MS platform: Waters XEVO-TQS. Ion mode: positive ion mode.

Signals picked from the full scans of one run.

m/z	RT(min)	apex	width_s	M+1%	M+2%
140.265	1.02	9.5e6	19	-	-
570.579	1.02	9.5e6	38	-	-
528.012	1.02	9.4e6	44	-	-
488.453	1.02	8.2e6	22	-	-
628.315	1.02	7.6e6	19	-	-
387.888	1.07	1.0e7	66	-	-
496.134	1.07	9.9e6	54	-	-
496.198	1.07	9.6e6	111	-	-
584.021	1.07	9.3e6	25	-	-
665.696	1.07	9.2e6	28	-	-
540.750	1.07	8.9e6	89	-	-
488.389	1.07	8.8e6	32	-	-
628.827	1.13	9.1e6	52	-	-
334.820	1.18	1.1e7	202	-	-
474.498	1.18	1.0e7	212	-	-
666.720	1.18	1.0e7	71	-	-
599.127	1.23	8.7e6	35	-	-
488.325	1.23	8.0e6	28	-	-
711.206	1.29	1.1e7	503	-	-
496.454	1.29	1.0e7	106	-	-
488.261	1.29	8.1e6	19	-	-
606.552	1.34	1.1e7	228	-	-
562.129	1.39	1.1e7	101	-	-
326.626	1.39	8.8e6	101	-	-
562.065	1.39	8.8e6	108	-	-
460.095	1.44	1.1e7	104	-	-
628.571	1.44	9.1e6	54	-	-
460.543	1.44	8.8e6	82	-	-
528.588	1.50	1.1e7	142	-	-
628.187	1.50	9.5e6	47	-	-
539.918	1.50	8.7e6	73	-	-
583.893	1.50	8.6e6	66	-	-
460.480	1.55	1.1e7	130	-	-
496.262	1.55	1.1e7	82	-	-
562.578	1.55	1.0e7	136	-	-
584.853	1.55	9.7e6	149	-	-
628.251	1.60	9.8e6	87	-	-
540.814	1.60	9.3e6	60	-	-
460.608	1.60	9.2e6	22	-	-
628.827	1.60	8.2e6	51	-	-
474.626	1.60	8.2e6	41	-	-
496.326	1.65	1.3e7	133	-	-
584.021	1.71	1.0e7	60	-	-
628.315	1.71	1.0e7	57	-	-
606.104	1.71	1.0e7	89	-	-
666.784	1.71	9.9e6	16	-	-
583.765	1.71	8.7e6	25	-	-
628.891	1.71	8.4e6	22	-	-
798.575	1.71	7.6e6	25	-	-
487.941	1.76	1.0e7	66	-	-
711.334	1.76	9.8e6	28	-	-
561.937	1.76	9.7e6	38	-	-
555.152	1.76	8.4e6	25	-	-
606.232	1.81	1.3e7	158	-	-
540.878	1.81	8.7e6	89	-	-
518.602	1.97	1.1e7	32	-	-
528.076	1.97	8.9e6	41	-	-
554.960	1.97	8.1e6	22	-	-
711.270	2.02	1.1e7	19	-	-
518.538	2.02	9.2e6	85	-	-
473.922	2.08	1.1e7	28	-	-
628.443	2.08	1.0e7	408	-	-
562.642	2.08	8.8e6	25	-	-
622.746	2.13	9.8e6	51	-	-
621.658	2.13	8.0e6	38	-	-
474.562	2.18	8.9e6	54	-	-
583.957	2.23	9.4e6	47	-	-
628.635	2.29	1.0e7	38	-	-
584.917	2.29	9.9e6	215	-	-
628.251	2.29	9.7e6	44	-	-
528.524	2.29	8.3e6	82	-	-
666.720	2.34	8.4e6	44	-	-
387.888	2.34	8.0e6	47	-	-
606.296	2.39	1.1e7	516	-	-
628.699	2.45	9.2e6	32	-	-
711.270	2.45	8.7e6	35	-	-
570.195	2.45	8.1e6	44	-	-
711.334	2.50	9.2e6	25	-	-
540.750	2.50	8.5e6	111	-	-
430.265	2.55	8.0e6	28	-	-
539.982	2.60	9.9e6	120	-	-
561.873	2.60	8.7e6	57	-	-
496.262	2.60	8.6e6	51	-	-
628.315	2.66	8.6e6	25	-	-
628.827	2.66	8.4e6	57	-	-
387.952	2.66	8.3e6	70	-	-
570.323	2.66	7.9e6	22	-	-
445.693	2.66	7.4e6	16	-	-
528.460	2.71	8.8e6	117	-	-
562.001	2.71	7.8e6	28	-	-
488.005	2.71	7.2e6	25	-	-
606.168	2.87	8.8e6	38	-	-
798.511	2.87	8.7e6	35	-	-
584.789	2.87	8.5e6	130	-	-
528.140	2.87	7.3e6	32	-	-
489.669	2.92	9.8e6	57	-	-
628.699	2.92	9.5e6	57	-	-
460.095	2.92	9.2e6	25	-	-
621.658	2.97	8.9e6	25	-	-
139.625	3.03	1.0e7	108	-	-
181.175	3.03	9.5e6	38	-	-
181.111	3.03	9.1e6	44	-	-
752.362	3.03	8.4e6	76	-	-
555.024	3.03	8.1e6	51	-	-
528.268	3.08	8.9e6	98	-	-
180.983	3.08	8.6e6	44	-	-
606.616	3.08	8.4e6	25	-	-
460.159	3.08	7.4e6	41	-	-
117.729	3.08	6.9e6	22	-	-
584.085	3.13	9.4e6	101	-	-
460.287	3.13	8.3e6	85	-	-
496.198	3.18	9.3e6	133	-	-
578.772	3.18	7.3e6	25	-	-
583.957	3.24	1.1e7	16	-	-
798.703	3.24	7.1e6	51	-	-
181.047	3.29	9.1e6	79	-	-
583.893	3.29	7.9e6	101	-	-
583.829	3.29	7.6e6	25	-	-
562.129	3.34	1.0e7	190	-	-
643.165	3.34	7.2e6	28	-	-
139.753	3.39	1.2e7	142	-	-
140.265	3.39	9.4e6	79	-	-
180.919	3.39	8.6e6	54	-	-
528.652	3.39	6.6e6	22	-	-
513.737	3.45	1.1e7	120	-	-
584.981	3.45	8.8e6	76	-	-
496.262	3.45	8.5e6	51	-	-
180.791	3.45	8.5e6	66	-	-
305.692	3.45	8.2e6	51	-	-
401.779	3.50	8.2e6	16	-	-
711.334	3.50	7.4e6	19	-	-
325.985	3.55	8.7e6	35	-	-
446.525	3.55	8.3e6	22	-	-
628.059	3.55	6.7e6	25	-	-
430.329	3.61	7.6e6	22	-	-
528.140	3.66	7.5e6	19	-	-
583.957	3.66	6.8e6	41	-	-
628.187	3.71	8.6e6	161	-	-
666.912	3.71	7.7e6	32	-	-
528.588	3.71	7.6e6	38	-	-
487.941	3.71	7.1e6	22	-	-
584.021	3.76	8.9e6	146	-	-
539.982	3.76	8.1e6	41	-	-
528.652	3.76	7.6e6	22	-	-
240.586	3.82	8.6e6	22	-	-
540.046	3.82	8.1e6	152	-	-
564.178	3.82	7.8e6	28	-	-
579.092	3.82	7.2e6	19	-	-
539.790	3.87	8.4e6	22	-	-
628.635	3.92	8.4e6	51	-	-
528.524	3.97	7.8e6	32	-	-
628.251	4.03	8.9e6	117	-	-
561.873	4.03	7.9e6	35	-	-
608.344	4.03	7.9e6	38	-	-
562.578	4.08	9.1e6	225	-	-
606.232	4.08	8.5e6	51	-	-
564.050	4.08	7.8e6	25	-	-
496.454	4.13	1.1e7	127	-	-
623.194	4.13	6.8e6	32	-	-
474.178	4.19	9.5e6	193	-	-
754.730	4.19	8.3e6	19	-	-
518.602	4.19	7.9e6	28	-	-
326.049	4.24	7.0e6	35	-	-
608.024	4.24	7.0e6	32	-	-
627.995	4.24	6.3e6	19	-	-
578.836	4.29	8.6e6	136	-	-
539.918	4.29	8.5e6	85	-	-
564.114	4.29	6.7e6	25	-	-
474.050	4.34	8.0e6	28	-	-
711.334	4.34	7.8e6	44	-	-
445.693	4.34	7.6e6	54	-	-
579.220	4.34	7.2e6	19	-	-
606.040	4.34	6.8e6	35	-	-
711.270	4.40	9.0e6	108	-	-
578.964	4.40	7.2e6	117	-	-
577.620	4.45	8.0e6	16	-	-
401.779	4.50	1.0e7	316	-	-
446.525	4.50	9.8e6	326	-	-
628.571	4.50	8.6e6	51	-	-
608.088	4.50	8.3e6	16	-	-
606.616	4.50	8.2e6	57	-	-
562.065	4.50	8.0e6	76	-	-
628.763	4.50	7.6e6	16	-	-
798.831	4.50	7.3e6	51	-	-
562.001	4.50	7.3e6	38	-	-
518.090	4.55	8.1e6	28	-	-
753.706	4.55	7.6e6	41	-	-
578.900	4.61	8.8e6	301	-	-
608.280	4.61	8.3e6	38	-	-
518.026	4.66	8.1e6	60	-	-
607.960	4.66	7.3e6	25	-	-
496.134	4.66	7.2e6	22	-	-
578.772	4.71	9.1e6	351	-	-
326.498	4.71	7.2e6	28	-	-
518.602	4.77	8.8e6	13	-	-
667.104	4.82	6.6e6	28	-	-
628.635	4.87	8.9e6	51	-	-
608.408	4.87	7.8e6	28	-	-
326.561	4.87	7.8e6	28	-	-
563.794	4.87	7.7e6	32	-	-
628.699	4.87	7.4e6	89	-	-
666.976	4.87	7.3e6	73	-	-
446.589	4.87	7.2e6	35	-	-
606.168	4.92	8.9e6	339	-	-
623.259	4.92	8.3e6	291	-	-
564.306	4.98	9.4e6	25	-	-
388.528	4.98	7.6e6	66	-	-
564.242	4.98	7.5e6	32	-	-
652.254	4.98	6.5e6	19	-	-
584.085	5.03	9.4e6	79	-	-
562.001	5.03	8.4e6	28	-	-
583.829	5.03	7.9e6	66	-	-
539.982	5.03	7.3e6	22	-	-
608.024	5.03	7.2e6	32	-	-
665.696	5.08	1.1e7	449	-	-
562.642	5.08	8.4e6	38	-	-
608.280	5.08	8.2e6	25	-	-
402.611	5.08	8.0e6	32	-	-
305.692	5.08	7.8e6	38	-	-
540.558	5.13	1.0e7	323	-	-
518.474	5.13	9.4e6	269	-	-
496.518	5.19	9.5e6	70	-	-
474.306	5.19	9.0e6	158	-	-
459.967	5.19	7.3e6	28	-	-
474.498	5.24	9.6e6	63	-	-
606.552	5.29	1.1e7	85	-	-
711.270	5.29	8.2e6	123	-	-
117.665	5.29	7.5e6	41	-	-
584.725	5.29	7.0e6	44	-	-
628.251	5.35	8.2e6	120	-	-
564.178	5.35	7.8e6	272	-	-
490.693	5.35	7.6e6	38	-	-
474.050	5.35	7.3e6	44	-	-
563.922	5.35	6.3e6	32	-	-
666.720	5.40	1.1e7	370	-	-
564.114	5.40	7.6e6	35	-	-
798.639	5.45	1.0e7	301	-	-
534.797	5.45	7.8e6	41	-	-
474.114	5.45	7.6e6	82	-	-
326.113	5.45	7.2e6	66	-	-
623.451	5.45	6.6e6	32	-	-
797.807	5.50	9.3e6	323	-	-
496.198	5.50	7.9e6	54	-	-
798.831	5.50	7.5e6	44	-	-
496.326	5.50	7.3e6	16	-	-
563.986	5.50	7.2e6	41	-	-
754.730	5.56	8.4e6	250	-	-
388.144	5.56	7.9e6	108	-	-
564.370	5.56	6.9e6	41	-	-
535.053	5.56	6.5e6	25	-	-
606.488	5.61	1.1e7	92	-	-
608.280	5.66	9.5e6	202	-	-
577.620	5.71	8.9e6	51	-	-
518.154	5.71	8.4e6	44	-	-
326.049	5.71	7.0e6	25	-	-
402.611	5.77	7.6e6	44	-	-
754.474	5.82	1.3e7	706	-	-
513.737	5.82	8.2e6	70	-	-
516.170	5.82	6.9e6	38	-	-
326.241	5.82	6.8e6	47	-	-
652.126	5.82	6.4e6	35	-	-
490.629	5.87	1.0e7	392	-	-
518.346	5.87	9.6e6	190	-	-
608.216	5.87	8.7e6	161	-	-
711.334	5.87	8.6e6	85	-	-
579.220	5.87	7.6e6	95	-	-
518.602	5.93	7.5e6	25	-	-
754.795	5.93	7.4e6	16	-	-
516.234	5.93	7.2e6	22	-	-
651.934	5.93	6.7e6	25	-	-
496.390	5.98	8.8e6	247	-	-
540.686	5.98	8.5e6	127	-	-
799.151	5.98	8.0e6	19	-	-
496.134	5.98	7.7e6	25	-	-
326.177	5.98	7.5e6	57	-	-
579.284	5.98	7.1e6	47	-	-
474.370	6.03	1.0e7	266	-	-
753.706	6.03	9.1e6	253	-	-
752.426	6.03	8.7e6	253	-	-
623.067	6.03	7.9e6	199	-	-
579.092	6.03	7.9e6	183	-	-
534.797	6.03	7.3e6	35	-	-
608.024	6.03	7.3e6	79	-	-
584.917	6.03	7.2e6	51	-	-
622.746	6.08	1.0e7	392	-	-
797.871	6.08	1.0e7	380	-	-
797.743	6.08	7.5e6	25	-	-
666.784	6.14	1.0e7	313	-	-
628.699	6.14	7.2e6	35	-	-
798.511	6.19	1.3e7	418	-	-
798.831	6.19	7.3e6	41	-	-
623.002	6.19	6.9e6	41	-	-
496.582	6.19	6.5e6	19	-	-
667.104	6.24	8.4e6	44	-	-
650.462	6.24	7.9e6	25	-	-
540.046	6.24	7.2e6	22	-	-
562.642	6.29	9.2e6	117	-	-
666.912	6.35	8.4e6	206	-	-
518.538	6.35	7.5e6	25	-	-
608.344	6.35	7.2e6	32	-	-
533.645	6.40	9.7e6	452	-	-
667.296	6.40	7.3e6	32	-	-
798.191	6.45	1.3e7	721	-	-
622.875	6.45	9.6e6	291	-	-
623.323	6.45	8.8e6	183	-	-
563.858	6.45	7.8e6	82	-	-
628.571	6.45	7.5e6	25	-	-
518.090	6.45	7.2e6	70	-	-
798.255	6.51	1.2e7	721	-	-
623.131	6.51	8.7e6	63	-	-
711.398	6.51	8.2e6	184	-	-
623.194	6.51	7.6e6	57	-	-
534.925	6.51	7.4e6	165	-	-
563.986	6.51	7.3e6	22	-	-
517.898	6.51	7.1e6	41	-	-
474.498	6.51	7.0e6	25	-	-
578.836	6.56	8.8e6	174	-	-
754.795	6.56	8.7e6	66	-	-
798.703	6.56	8.3e6	237	-	-
798.767	6.56	8.2e6	85	-	-
584.725	6.56	8.0e6	82	-	-
240.522	6.56	7.7e6	47	-	-
474.050	6.56	6.8e6	47	-	-
652.318	6.56	6.7e6	19	-	-
652.254	6.56	6.3e6	28	-	-
490.693	6.61	9.3e6	47	-	-
518.410	6.61	9.2e6	44	-	-
518.218	6.61	8.3e6	51	-	-
535.053	6.61	6.7e6	35	-	-
667.232	6.66	7.1e6	13	-	-
667.168	6.66	7.1e6	193	-	-
709.541	6.66	6.5e6	35	-	-
445.757	6.72	1.2e7	551	-	-
754.602	6.72	1.0e7	329	-	-
388.208	6.72	7.7e6	19	-	-
584.021	6.72	7.4e6	123	-	-
540.110	6.72	7.3e6	16	-	-
798.959	6.72	6.2e6	35	-	-
667.040	6.77	8.1e6	199	-	-
606.680	6.77	6.8e6	19	-	-
606.488	6.82	9.1e6	193	-	-
652.126	6.82	9.0e6	161	-	-
561.937	6.82	7.8e6	19	-	-
579.412	6.82	7.3e6	136	-	-
402.611	6.87	6.6e6	32	-	-
798.575	6.93	1.1e7	446	-	-
563.922	6.93	6.9e6	25	-	-
401.715	6.93	6.8e6	57	-	-
608.024	6.98	7.9e6	133	-	-
651.934	6.98	7.5e6	89	-	-
711.462	6.98	7.3e6	25	-	-
388.016	6.98	7.1e6	38	-	-
608.472	6.98	6.5e6	32	-	-
606.232	7.03	9.6e6	275	-	-
628.507	7.03	9.1e6	63	-	-
579.156	7.03	7.8e6	127	-	-
607.960	7.03	7.4e6	28	-	-
564.370	7.03	7.1e6	51	-	-
496.518	7.03	6.1e6	35	-	-
606.424	7.09	9.3e6	199	-	-
623.002	7.09	7.9e6	155	-	-
388.272	7.09	6.8e6	16	-	-
608.344	7.09	6.7e6	32	-	-
584.085	7.14	8.1e6	177	-	-
564.306	7.14	8.1e6	127	-	-
564.050	7.14	7.8e6	190	-	-
520.267	7.14	7.5e6	117	-	-
358.185	7.14	6.6e6	38	-	-
564.242	7.19	8.7e6	168	-	-
666.976	7.19	8.2e6	155	-	-
753.770	7.24	1.1e7	443	-	-
240.458	7.24	9.3e6	25	-	-
518.538	7.24	9.0e6	76	-	-
239.882	7.24	7.9e6	38	-	-
474.114	7.24	7.1e6	41	-	-
474.242	7.24	7.0e6	16	-	-
652.318	7.24	6.9e6	28	-	-
239.818	7.24	6.7e6	47	-	-
118.369	7.30	1.5e7	221	-	-
540.046	7.30	7.7e6	28	-	-
118.433	7.30	7.3e6	38	-	-
118.113	7.35	2.1e7	282	-	-
118.177	7.35	1.9e7	291	-	-
117.857	7.35	1.7e7	266	-	-
474.434	7.35	8.2e6	32	-	-
520.138	7.35	6.4e6	66	-	-
520.202	7.40	7.0e6	19	-	-
520.010	7.40	6.4e6	60	-	-
117.921	7.45	1.8e7	193	-	-
539.918	7.45	1.0e7	41	-	-
667.360	7.45	6.7e6	114	-	-
579.220	7.51	9.1e6	60	-	-
577.620	7.51	8.2e6	168	-	-
652.062	7.51	7.8e6	139	-	-
562.001	7.51	7.2e6	47	-	-
750.378	7.56	1.0e7	354	-	-
622.810	7.56	9.3e6	320	-	-
608.216	7.56	8.9e6	177	-	-
579.284	7.56	8.0e6	120	-	-
579.348	7.56	8.0e6	66	-	-
